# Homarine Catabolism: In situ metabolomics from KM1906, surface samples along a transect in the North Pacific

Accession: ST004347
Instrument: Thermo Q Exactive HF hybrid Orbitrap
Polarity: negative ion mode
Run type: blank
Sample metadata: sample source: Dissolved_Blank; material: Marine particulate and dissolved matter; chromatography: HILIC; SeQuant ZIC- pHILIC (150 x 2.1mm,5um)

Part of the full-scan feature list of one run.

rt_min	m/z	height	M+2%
1.87	167.071	7.1e4	-
1.88	167.107	1.5e5	-
1.88	150.066	1.1e5	-
1.88	121.051	1.1e5	-
1.88	81.045	8.6e4	-
1.90	336.327	1.6e5	-
1.90	292.892	1.1e5	-
1.90	136.051	7.8e4	-
1.90	185.081	6.7e4	-
1.91	84.008	2.2e5	-
1.91	194.905	2.0e5	-
1.91	201.149	1.3e5	-
1.91	98.024	1.1e5	-
1.91	168.102	1.1e5	-
1.91	111.044	1.0e5	-
1.91	152.034	8.7e4	-
1.91	146.097	7.3e4	-
1.93	201.113	3.4e5	-
1.93	233.990	2.6e5	-
1.93	107.049	1.1e5	-
1.93	239.035	9.3e4	-
1.94	159.102	2.8e5	-
1.94	146.060	1.1e5	-
1.94	258.921	8.9e4	-
1.94	127.039	7.5e4	-
1.94	87.008	6.8e4	-
1.94	134.972	6.4e4	-
1.96	242.176	3.0e5	-
1.96	117.091	2.9e5	-
1.96	107.035	2.6e5	-
1.96	190.050	1.6e5	-
1.96	180.030	1.5e5	-
1.96	296.142	7.3e4	-
1.97	169.098	7.7e4	-
1.99	112.984	2.5e5	-
1.99	197.082	2.1e5	-
1.99	157.011	1.7e5	-
1.99	146.024	1.2e5	-
1.99	234.932	8.6e4	-
2.00	213.964	1.2e5	-
